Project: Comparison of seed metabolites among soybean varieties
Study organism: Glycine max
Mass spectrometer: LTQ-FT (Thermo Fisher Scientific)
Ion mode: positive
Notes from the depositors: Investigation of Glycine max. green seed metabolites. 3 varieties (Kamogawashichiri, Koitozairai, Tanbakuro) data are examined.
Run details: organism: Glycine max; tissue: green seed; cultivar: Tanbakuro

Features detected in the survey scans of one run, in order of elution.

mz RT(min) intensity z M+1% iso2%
781.604 43.04 1.2e3 - - -
117.589 43.04 1.1e3 - - -
387.759 43.04 9.3e2 - - -
810.350 43.04 8.7e2 - - -
368.224 43.04 8.6e2 - - -
1123.595 43.08 1.4e3 - - -
1147.762 43.08 1.2e3 - - -
1133.835 43.08 1.1e3 - - -
609.320 43.08 9.3e2 - - -
188.018 43.08 8.5e2 - - -
775.600 43.08 7.0e2 - - -
738.498 43.12 5.0e3 - - -
775.476 43.12 1.7e3 - - -
776.564 43.12 1.6e3 - - -
368.256 43.12 1.1e3 - - -
1124.768 43.12 8.3e2 - - -
956.623 43.15 3.7e3 - - -
376.019 43.15 2.5e3 - - -
736.438 43.15 2.3e3 - - -
775.454 43.15 1.7e3 - - -
954.660 43.15 1.6e3 - - -
1101.791 43.15 1.5e3 - - -
1466.029 43.15 1.5e3 - - -
559.342 43.15 1.5e3 - - -
249.206 43.15 1.2e3 - - -
738.465 43.15 8.0e2 - - -
1101.615 43.19 3.2e3 - - -
798.565 43.19 2.5e3 - - -
937.471 43.19 1.7e3 - - -
390.267 43.19 1.5e3 - - -
607.265 43.19 1.2e3 - - -
810.963 43.19 1.0e3 - - -
376.054 43.19 8.2e2 - - -
775.496 43.23 3.3e3 - - -
378.029 43.23 2.7e3 - - -
235.184 43.23 2.5e3 - - -
1119.815 43.23 1.9e3 - - -
810.888 43.23 9.5e2 - - -
1118.776 43.26 4.1e3 - - -
654.510 43.26 3.9e3 - - -
954.556 43.26 3.0e3 - - -
1119.826 43.26 2.1e3 - - -
1467.038 43.26 1.8e3 - - -
380.027 43.26 1.6e3 - - -
1102.780 43.26 1.5e3 - - -
368.246 43.26 1.4e3 - - -
780.585 43.30 2.6e3 1 59 -
954.493 43.30 2.4e3 1 63 -
1132.706 43.30 2.3e3 - - -
737.421 43.30 1.6e3 - - -
685.417 43.30 1.2e3 - - -
780.434 43.30 1.0e3 - - -
777.543 43.34 4.0e3 - - -
1465.030 43.34 2.6e3 - - -
954.673 43.34 1.8e3 - - -
435.251 43.34 1.6e3 - - -
306.744 43.34 1.4e3 - - -
1119.865 43.34 1.2e3 - - -
1118.815 43.38 3.5e3 - - -
655.513 43.38 2.4e3 - - -
1132.792 43.38 2.1e3 - - -
1293.758 43.38 1.5e3 - - -
614.448 43.38 1.4e3 - - -
387.764 43.38 1.3e3 - - -
975.549 43.38 1.3e3 - - -
613.421 43.38 1.2e3 - - -
1135.750 43.38 1.2e3 - - -
780.645 43.38 1.1e3 - - -
954.717 43.38 1.1e3 - - -
625.261 43.38 9.7e2 - - -
1124.606 43.38 8.9e2 - - -
610.298 43.38 8.8e2 - - -
954.637 43.42 3.2e3 - - -
780.591 43.42 3.2e3 1 49 28
378.016 43.42 2.9e3 - - -
782.574 43.42 2.7e3 - - -
1102.618 43.42 1.9e3 - - -
380.042 43.42 1.6e3 - - -
810.461 43.42 7.6e2 - - -
613.509 43.45 4.9e3 - - -
848.566 43.45 2.7e3 - - -
376.019 43.45 2.6e3 - - -
775.579 43.45 2.5e3 1 55 -
1118.645 43.45 2.3e3 1 93 38
955.560 43.45 2.1e3 - - -
812.544 43.45 2.0e3 - - -
955.659 43.45 1.2e3 - - -
559.844 43.45 1.1e3 - - -
613.471 43.49 4.3e3 1 43 -
736.550 43.49 2.6e3 - - -
781.498 43.49 1.8e3 - - -
937.502 43.49 1.7e3 - - -
308.001 43.49 1.4e3 - - -
786.601 43.53 3.8e3 - - -
613.521 43.53 1.8e3 - - -
968.631 43.53 1.8e3 - - -
614.435 43.53 1.6e3 - - -
1101.830 43.53 1.6e3 - - -
1118.551 43.53 1.6e3 1 82 -
380.023 43.53 1.6e3 - - -
1102.538 43.53 1.5e3 - - -
595.473 43.53 1.5e3 - - -
954.695 43.53 1.2e3 - - -
937.650 43.53 1.2e3 - - -
1123.735 43.53 1.1e3 - - -
378.052 43.53 9.5e2 - - -
757.525 43.57 2.4e3 - - -
599.409 43.57 2.0e3 - - -
382.029 43.57 1.9e3 - - -
1466.040 43.57 1.9e3 - - -
306.742 43.57 1.8e3 - - -
378.046 43.57 1.6e3 - - -
1123.760 43.57 1.5e3 - - -
1133.796 43.57 1.4e3 - - -
609.229 43.57 1.1e3 - - -
939.596 43.61 2.7e3 - - -
937.531 43.61 2.4e3 1 56 -
716.523 43.61 2.4e3 - - -
955.642 43.61 2.2e3 - - -
959.571 43.61 1.8e3 - - -
559.353 43.61 1.5e3 2 104 -
1120.786 43.61 1.4e3 - - -
613.432 43.65 3.1e3 - - -
613.445 43.65 2.9e3 - - -
614.512 43.65 2.4e3 - - -
306.735 43.65 2.3e3 - - -
188.017 43.65 1.9e3 - - -
721.445 43.65 1.8e3 - - -
693.449 43.65 1.7e3 - - -
1102.645 43.65 1.6e3 - - -
1118.577 43.65 1.3e3 - - -
1118.633 43.69 2.7e3 - - -
1101.578 43.69 2.5e3 - - -
794.535 43.69 1.9e3 - - -
787.605 43.69 1.7e3 - - -
711.459 43.69 1.6e3 - - -
687.496 43.73 2.5e3 - - -
1101.532 43.73 2.2e3 - - -
1120.696 43.73 2.0e3 - - -
306.739 43.73 1.9e3 - - -
776.500 43.73 1.8e3 - - -
376.013 43.73 9.2e2 - - -
613.409 43.73 7.9e2 - - -
378.010 43.73 7.4e2 - - -
376.019 43.77 3.3e3 - - -
609.269 43.77 2.4e3 - - -
1102.793 43.77 1.7e3 - - -
1135.749 43.77 1.7e3 - - -
1132.652 43.77 1.6e3 - - -
776.456 43.77 1.6e3 - - -
775.603 43.77 1.4e3 - - -
781.455 43.77 7.9e2 - - -
1101.751 43.81 3.2e3 - - -
783.574 43.81 2.0e3 - - -
955.529 43.81 1.5e3 - - -
938.631 43.81 1.2e3 - - -
685.464 43.81 8.3e2 - - -
613.471 43.85 3.4e3 - - -
550.829 43.85 1.3e3 - - -
378.030 43.93 2.1e3 - - -
1118.651 43.97 2.0e3 - - -
376.048 43.97 1.8e3 - - -
810.460 43.97 1.3e3 - - -
378.021 44.01 3.2e3 - - -
1123.711 44.01 2.4e3 - - -
1119.602 44.01 1.4e3 - - -
1133.663 44.01 1.3e3 - - -
1132.831 44.01 1.1e3 - - -
338.328 44.01 1.0e3 - - -
1101.643 44.05 2.7e3 - - -
810.394 44.05 1.3e3 - - -
379.043 44.05 1.2e3 - - -
1119.830 44.05 1.2e3 - - -
745.542 44.05 9.9e2 - - -
378.015 44.09 3.7e3 - - -
1102.755 44.09 2.0e3 - - -
249.206 44.09 1.2e3 - - -
686.453 44.09 9.5e2 - - -
609.295 44.13 4.5e3 - - -
1125.685 44.13 4.3e3 - - -
376.019 44.13 4.0e3 - - -
1119.781 44.13 2.6e3 - - -
304.641 44.13 2.3e3 - - -
308.001 44.13 2.2e3 - - -
810.371 44.13 2.1e3 - - -
1139.703 44.13 2.0e3 - - -
304.634 44.13 2.0e3 - - -
1139.569 44.13 1.9e3 - - -
1119.637 44.13 1.4e3 - - -
551.854 44.13 1.2e3 - - -
781.587 44.13 1.0e3 - - -
378.004 44.13 1.0e3 - - -
810.849 44.13 8.3e2 - - -
338.336 44.17 1.5e3 - - -
338.346 44.26 2.1e3 - - -
447.251 44.26 1.9e3 - - -
716.523 44.26 1.4e3 - - -
338.350 44.30 1.5e3 - - -
745.485 44.30 1.4e3 - - -
794.532 44.30 1.4e3 - - -
745.524 44.30 1.3e3 - - -
574.492 44.30 1.1e3 - - -
686.440 44.30 9.6e2 - - -
1123.608 44.30 7.9e2 - - -
338.334 44.38 1.7e3 - - -
872.530 44.38 1.1e3 - - -
855.503 44.44 2.3e3 1 54 -
710.475 44.44 1.4e3 - - -
1119.834 44.48 1.1e3 - - -
833.545 44.48 7.1e2 - - -
618.518 44.52 1.5e3 - - -
778.565 44.52 9.4e2 - - -
1123.710 44.57 3.1e3 - - -
849.514 44.57 1.8e3 - - -
727.454 44.57 1.5e3 - - -
1119.868 44.57 9.2e2 - - -
617.529 44.57 9.2e2 - - -
540.612 44.61 3.8e3 - - -
568.428 44.61 2.4e3 - - -
376.019 44.61 2.1e3 - - -
941.622 44.61 1.3e3 - - -
617.514 44.65 3.1e3 - - -
959.651 44.65 2.5e3 - - -
1118.649 44.65 1.9e3 - - -
738.508 44.65 1.7e3 - - -
685.463 44.65 1.3e3 - - -
1132.834 44.65 1.1e3 - - -
379.031 44.65 9.6e2 - - -
810.962 44.65 8.4e2 - - -
958.648 44.69 2.5e3 - - -
687.496 44.69 2.0e3 - - -
1120.696 44.69 1.2e3 - - -
780.588 44.69 1.0e3 - - -
810.894 44.69 8.9e2 - - -
811.921 44.73 1.7e3 - - -
1140.570 44.73 1.1e3 - - -
711.480 44.73 1.0e3 - - -
1102.829 44.73 7.9e2 - - -
871.527 44.73 7.8e2 - - -
762.529 44.78 1.9e3 - - -
779.568 44.78 1.6e3 - - -
745.487 44.78 1.3e3 - - -
779.585 44.78 1.2e3 - - -
378.050 44.78 9.2e2 - - -
1123.736 44.82 1.6e3 - - -
551.425 44.82 1.5e3 - - -
1142.658 44.82 1.4e3 - - -
810.394 44.82 1.2e3 - - -
559.342 44.82 1.1e3 - - -
810.460 44.82 9.7e2 - - -
378.016 44.86 2.6e3 - - -
686.520 44.86 2.1e3 - - -
1120.756 44.86 1.6e3 - - -
1123.595 44.86 1.4e3 - - -
810.873 44.86 1.3e3 - - -
757.558 44.86 1.1e3 - - -
686.449 44.86 1.0e3 - - -
235.169 44.86 8.5e2 - - -
540.589 44.86 8.3e2 - - -
693.416 44.91 8.1e2 - - -
1101.640 44.95 1.3e3 - - -
1119.556 44.95 8.5e2 - - -
378.038 44.99 3.9e3 - - -
1123.709 45.03 3.4e3 - - -
235.176 45.03 2.7e3 - - -
469.354 45.03 1.7e3 - - -
610.299 45.03 8.6e2 - - -
1132.575 45.03 7.5e2 - - -
379.038 45.08 3.1e3 - - -
583.392 45.08 1.2e3 - - -
1140.743 45.08 1.2e3 - - -
583.381 45.08 1.0e3 - - -
1101.825 45.08 9.9e2 - - -
304.639 45.08 8.4e2 - - -
1124.740 45.12 1.4e3 - - -
810.942 45.12 1.2e3 - - -
1124.512 45.12 1.2e3 - - -
1120.818 45.12 8.7e2 - - -
559.343 45.12 7.8e2 - - -
1124.770 45.12 7.3e2 - - -
1119.834 45.17 1.3e3 - - -
610.260 45.17 1.1e3 - - -
811.922 45.21 2.1e3 - - -
485.287 45.21 1.1e3 - - -
685.512 45.21 1.0e3 - - -
810.895 45.21 9.9e2 - - -
561.819 45.21 7.8e2 - - -
693.449 45.26 4.7e3 - - -
378.016 45.26 2.4e3 - - -
849.513 45.26 1.5e3 - - -
583.429 45.26 1.2e3 - - -
304.640 45.26 1.0e3 - - -
573.488 45.30 2.0e3 - - -
377.041 45.35 2.2e3 - - -
745.470 45.35 1.1e3 - - -
266.232 45.35 9.9e2 - - -
1118.644 45.39 2.1e3 - - -
378.045 45.39 1.3e3 - - -
711.478 45.39 1.1e3 - - -
810.347 45.39 7.6e2 - - -
584.432 45.39 7.0e2 - - -
810.961 45.44 1.3e3 - - -
376.019 45.48 2.7e3 - - -
541.282 45.48 1.7e3 - - -
607.265 45.48 1.4e3 - - -
380.022 45.48 1.3e3 - - -
304.639 45.48 1.2e3 - - -
188.016 45.48 1.0e3 - - -
1102.837 45.48 9.4e2 - - -
685.434 45.48 9.3e2 - - -
702.473 45.48 9.1e2 - - -
779.516 45.48 9.0e2 - - -
685.464 45.48 8.0e2 - - -
559.361 45.48 7.7e2 - - -
739.456 45.52 1.9e3 - - -
609.243 45.52 9.3e2 - - -
728.523 45.57 2.4e3 - - -
687.496 45.57 2.3e3 - - -
236.185 45.57 2.2e3 - - -
834.540 45.57 1.4e3 - - -
611.288 45.57 9.0e2 - - -
574.492 45.57 7.8e2 - - -
559.353 45.61 1.5e3 - - -
308.001 45.61 1.4e3 - - -
379.030 45.61 1.0e3 - - -
1102.646 45.66 1.4e3 - - -
756.482 45.66 1.2e3 - - -
1123.586 45.66 1.0e3 - - -
1140.704 45.70 1.6e3 - - -
686.450 45.70 1.4e3 - - -
391.288 45.74 7.6e2 - - -
1118.776 45.79 4.2e3 1 46 -
1101.788 45.79 2.9e3 - - -
778.582 45.79 2.5e3 - - -
1119.645 45.79 1.9e3 - - -
703.456 45.79 1.7e3 - - -
780.539 45.79 1.5e3 - - -
1102.581 45.79 1.5e3 1 55 -
811.374 45.79 1.4e3 - - -
810.327 45.79 1.0e3 - - -
1132.612 45.79 7.1e2 - - -
1118.859 45.83 1.7e3 - - -
117.589 45.83 9.0e2 - - -
781.518 45.83 8.0e2 - - -
380.047 45.83 7.6e2 - - -
378.039 45.88 3.5e3 - - -
781.559 45.88 2.8e3 - - -
304.634 45.88 1.3e3 - - -
778.605 45.88 1.3e3 - - -
779.482 45.88 1.0e3 - - -
249.206 45.88 9.2e2 - - -
550.829 45.88 9.1e2 - - -
780.583 45.88 8.4e2 - - -
188.017 45.92 1.3e3 - - -
778.498 45.97 3.2e3 1 43 -
1147.759 45.97 1.6e3 - - -
1118.551 45.97 1.3e3 - - -
389.265 45.97 1.3e3 - - -
1140.569 45.97 1.3e3 - - -
377.045 45.97 9.7e2 - - -
591.481 45.97 9.1e2 - - -
717.526 45.97 7.7e2 - - -
778.456 46.01 1.5e3 - - -
1118.598 46.01 1.3e3 - - -
932.573 46.01 9.8e2 - - -
782.558 46.01 8.7e2 - - -
810.891 46.01 8.1e2 - - -
1103.756 46.05 1.5e3 - - -
810.440 46.05 1.5e3 - - -
783.575 46.05 1.2e3 - - -
376.053 46.05 1.1e3 - - -
1118.898 46.05 8.9e2 - - -
685.514 46.05 8.3e2 - - -
376.019 46.10 2.8e3 - - -
779.557 46.10 2.1e3 - - -
380.042 46.10 1.7e3 - - -
810.962 46.10 9.8e2 - - -
778.517 46.18 1.8e3 - - -
609.266 46.18 1.5e3 - - -
626.280 46.18 1.0e3 - - -
932.695 46.18 7.8e2 - - -
754.555 46.23 4.0e3 - - -
1118.776 46.23 3.6e3 - - -
780.542 46.23 1.6e3 - - -
382.030 46.23 1.5e3 - - -
685.417 46.23 1.0e3 - - -
1118.639 46.27 2.1e3 - - -
1132.566 46.27 1.4e3 - - -
753.574 46.27 1.4e3 - - -
574.492 46.27 1.3e3 - - -
559.343 46.27 1.3e3 - - -
592.508 46.27 1.3e3 - - -
1120.786 46.27 1.0e3 - - -
377.031 46.27 1.0e3 - - -
1119.819 46.31 1.8e3 - - -
304.640 46.31 1.3e3 - - -
379.046 46.31 9.4e2 - - -
380.027 46.31 7.6e2 - - -
609.295 46.36 2.7e3 - - -
915.604 46.36 1.4e3 - - -
